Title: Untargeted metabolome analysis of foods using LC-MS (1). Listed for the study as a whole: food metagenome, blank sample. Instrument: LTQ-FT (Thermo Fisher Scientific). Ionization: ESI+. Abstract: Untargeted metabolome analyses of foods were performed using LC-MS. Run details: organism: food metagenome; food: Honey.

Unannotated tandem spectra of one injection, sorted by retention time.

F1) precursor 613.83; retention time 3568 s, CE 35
strong (>30%): 437.2335 450.3910 596.2499 525.5052 595.3761 367.4504 506.3416 561.5009 527.3643
medium (5-30%): 572.4821 586.3287 493.3047

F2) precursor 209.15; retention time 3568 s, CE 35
strong (>30%): 191.0182
medium (5-30%): 163.0481 149.0599 147.1007 152.9025
weak (<5%): 181.1176 173.1769 167.9026 131.1305 166.9611 150.9747 132.9795

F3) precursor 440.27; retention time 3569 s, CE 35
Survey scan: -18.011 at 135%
strong (>30%): 422.2332
medium (5-30%): 263.2225 177.9642 423.1876 204.7839 408.6838 403.3748 255.1799 343.0579 353.1662 399.1959 338.8543 394.7278 206.9228
weak (<5%): 404.7045 387.1436 261.1961 398.0933 386.0763 281.2993 350.2452 405.3073 267.9201 368.8329 197.0412 295.1561 382.8869 165.1163

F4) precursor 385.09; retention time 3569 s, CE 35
strong (>30%): 367.3001 294.9198
medium (5-30%): 349.1857 324.9954 366.1659 277.0158 296.2796 297.3239 259.0394
weak (<5%): 251.1822 241.0140 323.3057 328.3356 339.3257 265.0965 357.2481 135.0061 314.1904 337.3450 257.1121

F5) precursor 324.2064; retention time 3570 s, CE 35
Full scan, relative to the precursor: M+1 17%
strong (>30%): 268.2221
weak (<5%): 212.1391

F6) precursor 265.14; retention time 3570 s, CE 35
strong (>30%): 246.9752 219.0701 229.2345
medium (5-30%): 205.1342 208.9279 187.0009 237.1958 201.0939 175.1075
weak (<5%): 224.0139 181.2250 93.0575 190.9922 169.0961 166.0994 126.1004 216.9994 176.8287 223.2716 171.0231

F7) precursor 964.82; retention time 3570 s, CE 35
strong (>30%): 811.2387 934.7229 942.2159 779.1887 440.1843 343.7836

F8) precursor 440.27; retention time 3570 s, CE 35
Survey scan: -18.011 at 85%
strong (>30%): 422.3830 381.3750 404.4339 271.7599 369.3085
medium (5-30%): 178.0703 131.9763 245.1575 390.8374 366.1371 380.1299 283.2145 313.0002 410.0441 227.1181 268.1590 223.0776 394.0019 423.3626 262.9261 409.0569 284.9932 252.1537 299.0573 135.0040 382.2440 383.1171
weak (<5%): 408.3630

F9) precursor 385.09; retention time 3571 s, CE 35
strong (>30%): 367.4288 294.9457 366.7461
medium (5-30%): 349.1103 325.1348 276.9886 296.3259 297.3483 269.0550 348.3483 357.1252 339.0573 281.1664 259.0043 301.0037 307.1798
weak (<5%): 336.9037 323.3874 326.2966 265.0237 331.1357 153.0025 232.2581 290.9967 230.1688 249.2729 339.9183 261.1761

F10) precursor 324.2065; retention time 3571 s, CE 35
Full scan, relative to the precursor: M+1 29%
strong (>30%): 268.1578
weak (<5%): 212.2399 306.1914

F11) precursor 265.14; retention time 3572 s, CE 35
strong (>30%): 247.1154
medium (5-30%): 201.1619 218.9893 229.2010 205.0774 145.1355 208.9137 186.8539 200.2403 177.0954 185.0527
weak (<5%): 135.1698 188.8666 163.1047 191.1519 95.0634 83.0280 169.2045 99.0246 236.8189

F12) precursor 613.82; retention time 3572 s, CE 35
strong (>30%): 423.0705 595.7226 577.6414 325.2404 357.1097 307.2799 596.6639
medium (5-30%): 539.5939 468.4751

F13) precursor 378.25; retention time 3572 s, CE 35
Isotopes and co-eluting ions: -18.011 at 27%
strong (>30%): 360.1805 361.1496
medium (5-30%): 288.7029 343.0191 198.2495 328.7514 189.1975 365.7456 289.3206 191.0612 278.9829 154.9025 252.2337 331.0857 336.0819 248.3130 179.0990 159.1144
weak (<5%): 258.0352 350.3144 342.0590 333.2397 140.9333 213.1996 122.9293 232.1056 264.1670 347.0909

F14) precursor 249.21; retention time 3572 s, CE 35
strong (>30%): 172.9638 231.1064
medium (5-30%): 114.9303 175.0019 204.1625
weak (<5%): 117.0398 206.9808 132.1377 208.9679 67.0210 125.0928 202.9191 212.8922 151.1290

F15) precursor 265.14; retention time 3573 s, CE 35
strong (>30%): 247.0803
medium (5-30%): 229.0982 205.1160 219.1028 209.0251 201.1893 187.1807 174.8887 234.9891
weak (<5%): 207.1214 203.1982 163.1235 181.0085 177.1444 145.0317 189.2025 165.0627 251.3075

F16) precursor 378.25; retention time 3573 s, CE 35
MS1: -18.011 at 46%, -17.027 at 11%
strong (>30%): 360.1609 342.9731
medium (5-30%): 361.0881 328.9963 288.3317 333.1395 351.1602 368.8956 216.8450 149.0318 141.0360 337.2333 341.9784 318.3636 133.1333 255.1209 185.0593 167.1224 292.1866 160.9900 198.0711 242.8211
weak (<5%): 151.0631 334.3605 123.1534 258.2279 330.2344 179.0488

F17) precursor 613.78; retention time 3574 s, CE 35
strong (>30%): 577.9038 595.3885 566.4151 484.8021 450.2875 341.1703 451.2868 490.4617
medium (5-30%): 545.3116 567.6308 296.1661 258.7613 452.2493 585.8044 523.3807 363.1021 473.2789 533.2796 576.8799 487.4771 513.6608 268.7354

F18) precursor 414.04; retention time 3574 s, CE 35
strong (>30%): 323.9475 395.3411 294.1696
medium (5-30%): 378.2199 396.2433 283.0239 297.1315 183.1398 339.1418 253.2179 339.8950 268.2429 351.3823 382.2757 379.0298 383.0689 165.9459 301.3356 152.1336
weak (<5%): 334.2308 385.0368 307.1227 313.2593

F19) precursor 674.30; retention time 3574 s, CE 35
strong (>30%): 480.4420 498.3561
medium (5-30%): 656.4283
weak (<5%): 638.3937 335.3373 224.0745 466.0970 410.1826 493.5410

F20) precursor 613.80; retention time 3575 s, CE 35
strong (>30%): 594.9501 450.2844 377.0165 297.1644
medium (5-30%): 391.0471 438.4476 433.0117

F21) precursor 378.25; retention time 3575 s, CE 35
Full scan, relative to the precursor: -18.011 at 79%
strong (>30%): 360.1197 342.8003
medium (5-30%): 360.9586 289.0305 288.2291 316.2206 356.8713 161.1107 137.1390 363.1611 179.2295 369.0429 198.0955 329.2217 207.2137 246.2332 332.3066 327.9873 378.2527 237.3008
weak (<5%): 225.1978 187.2396 349.3153 219.1177 144.9167 301.2550 185.0811 321.9172

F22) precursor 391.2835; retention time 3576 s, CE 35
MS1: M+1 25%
strong (>30%): 374.2415 280.0367
medium (5-30%): 357.2035 375.1220 149.9558 279.1059 149.0049 167.0073 343.1527 356.3837 331.8830 301.6909 311.0874 307.1216 383.4461 369.1845 249.3117 265.2861 156.8848 261.1147 220.9137 377.2068 308.1942 165.1581
weak (<5%): 151.1444 201.0432 295.1646 168.9095

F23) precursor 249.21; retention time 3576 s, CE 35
strong (>30%): 172.9217
medium (5-30%): 231.1562 114.8484 175.0228 117.1218 240.2963
weak (<5%): 190.8898 231.9188 207.0859 189.0321 193.0590 133.0407 221.0870 158.9453 213.1151 208.1535 205.2418

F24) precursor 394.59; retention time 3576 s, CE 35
strong (>30%): 377.3350 358.3998
medium (5-30%): 376.1543 349.2011 253.2003 157.0661 364.4146 313.3082 175.0797 339.3334 215.9789 359.2146 218.2260 304.3187 149.8420 332.1135 227.1307 209.2327 264.1289 288.3224 338.2109 311.2612 320.3318 310.1125 146.9870 262.1507 326.9154 320.9969

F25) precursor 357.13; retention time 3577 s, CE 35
strong (>30%): 339.3117 321.2134
medium (5-30%): 327.1056 338.6946
weak (<5%): 137.0014 307.2483 263.2976 311.2645 316.0167

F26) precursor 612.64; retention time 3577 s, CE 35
strong (>30%): 583.2847 550.0834 594.3111 566.0070 590.7889 580.8027 569.6045 597.2348 435.1197 357.2295
medium (5-30%): 576.2576 558.2613 450.6735 367.4521 491.2502 567.2888 596.4673 385.2852 370.1771 466.3494 373.3026 339.2902 533.4793 343.2895 387.2667 554.2874 416.8097 580.1363

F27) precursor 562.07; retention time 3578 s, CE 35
strong (>30%): 544.5347 257.1151 429.6922 471.7593 502.2119
medium (5-30%): 473.4960 518.2776 315.3666 363.4158 534.6502 432.2735 394.3108 517.5549 500.2288 503.4366 451.5210 471.0594 508.4684 204.2564

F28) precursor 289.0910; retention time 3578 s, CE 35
strong (>30%): 271.2036 252.9161
medium (5-30%): 126.9366 280.1982 257.1117 228.9922 176.9069 174.9227 260.9619 213.0954 219.1891 199.9974 224.9375 274.2103 208.0142 171.1182 243.2090
weak (<5%): 222.8888 169.0170 267.7070 235.0800 270.0040 123.0269 128.9922 217.2122 119.0040 147.9556 156.0168

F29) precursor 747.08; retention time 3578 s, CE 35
strong (>30%): 687.1094 655.9592 414.4530
medium (5-30%): 702.9174 564.2346

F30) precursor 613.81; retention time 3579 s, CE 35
strong (>30%): 567.2104 577.1860 438.2746 595.3370 467.2292 503.6082 556.8216 293.1436 546.1255 586.9089
medium (5-30%): 433.1346 407.2941 559.9550 299.0118 533.6048 392.3885 523.4080 450.3897 566.1962 454.9870 356.0800 264.0198

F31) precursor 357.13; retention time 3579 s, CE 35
strong (>30%): 339.1915 321.1130
medium (5-30%): 327.1463 309.1996
weak (<5%): 310.9497 307.2041 331.3024 213.0215 258.1021 205.2325

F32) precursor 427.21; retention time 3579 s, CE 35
strong (>30%): 409.2703
medium (5-30%): 408.4391 339.2346 337.0372 311.2662 313.0789 325.2240 367.3367 351.0413 333.3849 265.1543 272.1935 315.1606 381.2407 214.0618 420.0796 277.2860 410.2758 306.9819 320.8269 285.2491
weak (<5%): 355.3646 396.3594 386.3076 296.2475 225.0477 255.0764 352.0778

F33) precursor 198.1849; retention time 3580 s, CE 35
strong (>30%): 179.9221 82.9145 96.8759 107.0741 121.1011
medium (5-30%): 93.0021 94.9396 135.0242 156.8750 111.1337 138.1799 163.0678 156.0589 114.1492 80.9068 138.8579 99.9710 150.0161 188.7727 71.0051 72.0362 98.1210 126.0491 119.0731 152.0739 180.7972
weak (<5%): 109.0709 110.0787

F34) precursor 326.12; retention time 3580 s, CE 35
strong (>30%): 268.2362 308.3478 317.3129 289.9392 269.3292 236.1840 270.2407 254.1720 226.0003 153.0496
medium (5-30%): 215.1103 197.2401 271.3201 229.1706 267.1341 311.0691 135.9815 162.8401 214.1735 163.8463 289.1859

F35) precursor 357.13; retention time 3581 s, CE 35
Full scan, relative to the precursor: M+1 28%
strong (>30%): 339.0998 321.1774
medium (5-30%): 327.1127
weak (<5%): 307.3073 329.0499 279.0982 311.1768

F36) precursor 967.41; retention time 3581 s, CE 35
strong (>30%): 822.3234 931.6102 744.7182

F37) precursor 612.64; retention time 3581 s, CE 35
strong (>30%): 603.9081 594.3090 577.0679 525.9448 549.6129 576.1278 582.9611 461.2275 580.1752 569.2283 427.3910 465.2148 417.1036 550.5215
medium (5-30%): 336.1852 558.4471 321.1624 595.4050 496.2708 368.2516 556.5338

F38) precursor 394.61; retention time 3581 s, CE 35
strong (>30%): 376.0292 377.1801 350.2215
medium (5-30%): 358.2125 330.2468 246.1119 335.1742 237.2067 320.3569 327.3062 340.0886 359.2565 332.2881 341.4019 327.9393 239.9597 304.1257 325.3036 290.2414 234.2112 309.1394 308.1572 294.0866 225.1816 344.9936 366.2021 386.4252 363.9949

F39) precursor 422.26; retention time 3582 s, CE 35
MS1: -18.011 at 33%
strong (>30%): 404.3360 372.9661
medium (5-30%): 275.2139 378.4229 346.6539 196.9994 292.2206 304.1627 317.3401 337.3405 351.3395 194.0016 350.2203
weak (<5%): 274.0190 283.0420 391.2774 303.3505 265.0035 379.4455 205.1233

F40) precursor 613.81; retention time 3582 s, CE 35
strong (>30%): 595.3871 433.1608 598.9047 506.6635 596.3443 494.1047 450.2269 419.3449 415.3621
medium (5-30%): 512.7211 531.6639 578.5058 451.9624 471.4555 576.9913 569.1469 544.4005 526.4405 357.3093 468.2627 491.5811 470.2386 568.3220 291.2924 553.2850 401.8556 579.6343 485.3372

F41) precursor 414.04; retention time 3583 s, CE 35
strong (>30%): 324.1048 395.3051 396.1923
medium (5-30%): 404.7434 397.2965 383.2287 294.2474 368.1319 260.2080 213.9745 360.3422 356.3279 378.1256 231.0022 301.3767 200.1325 294.9753 311.2449 319.2543
weak (<5%): 226.9439 195.9265 208.8993 268.8749 253.9399 281.3332 351.2894 271.0826 306.2568

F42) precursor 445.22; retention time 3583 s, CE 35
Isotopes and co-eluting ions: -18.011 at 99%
strong (>30%): 427.2717 398.8156 357.2716 336.7397 414.7309 426.4353 413.1564
medium (5-30%): 407.2434 331.2694 329.2134 339.1824 338.4180 341.2893 257.0941 327.2048 411.3773 315.2490 436.8340 265.2867 323.0541 384.9646 303.1839 217.2363 372.1808 417.3185 283.3414 297.0599 244.7821

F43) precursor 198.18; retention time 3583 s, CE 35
strong (>30%): 179.8991 82.8982 97.0119 121.0685 168.0985 111.0488 107.0714 100.0520 92.9758 81.0553 156.8656
medium (5-30%): 113.9123 67.0021 86.0123 128.0298 181.1773 155.8136 164.1595 85.0362 72.0071 78.9535 161.1444 139.0638 60.0110 162.0375
weak (<5%): 99.0681 170.0048 182.9790

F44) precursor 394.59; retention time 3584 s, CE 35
strong (>30%): 377.2096 376.2583
medium (5-30%): 358.3058 340.0994 236.9925 348.3419 304.8918 334.2503 363.1945 364.2661
weak (<5%): 340.8170 331.6763 335.2901 242.9949 234.0187 161.0994 346.3871 249.9579 323.0928 345.2497 252.2072 207.0777 151.1598 221.2261 336.2322 316.1793 311.8965 193.0396

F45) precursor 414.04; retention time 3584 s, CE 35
strong (>30%): 324.0362 395.2162
medium (5-30%): 301.2620 396.1104 368.3372 325.1112 332.2931 227.1541 265.2241 319.3032
weak (<5%): 287.1048 378.3100 377.1397 369.1505 276.0157 228.8671 347.0659 243.0954 285.0970 211.2178 205.2452 299.2099 268.1692 294.0176 214.9969 317.9839 188.9123 353.3373

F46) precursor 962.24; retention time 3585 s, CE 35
strong (>30%): 849.7031
medium (5-30%): 813.9061 942.6589 837.0306 840.2209 875.6533 949.4871

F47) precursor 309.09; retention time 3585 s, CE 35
strong (>30%): 291.0898
weak (<5%): 273.0943

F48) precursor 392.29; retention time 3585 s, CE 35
strong (>30%): 279.8869 374.2088 166.8945 150.0531 292.2153 357.0113 325.3462 149.0201 338.2629 343.0771
medium (5-30%): 302.1721 278.9966 266.9149 320.1796 356.3624 238.2665 369.0914 343.7763 310.1292 112.8816 269.2464 140.8188 346.1591 252.3051 167.9055 375.3422 251.2185 262.0906

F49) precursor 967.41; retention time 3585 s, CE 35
strong (>30%): 795.9340 942.8225 805.6151 719.7121 729.9097 661.5491 911.6001
medium (5-30%): 627.4976 668.7914 923.3273 914.2227 807.8486 949.1624 803.0919 377.0971 937.3101 637.7220

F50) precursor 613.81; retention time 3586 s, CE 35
strong (>30%): 596.2953 595.5303 568.0327 409.2400 450.0544 387.2572 592.2886 571.3598
medium (5-30%): 432.9079 535.6027 437.3045 599.1541 559.3320 415.2220 511.1048 553.3181 541.2778 468.3817 239.0512 441.2682 311.2743 281.1826 434.0208 533.9367 420.2573 450.8210 508.5576 369.1316

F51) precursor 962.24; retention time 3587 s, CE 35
strong (>30%): 847.5659 840.7197 933.4958 419.3865
medium (5-30%): 685.1707 461.3022 414.4233
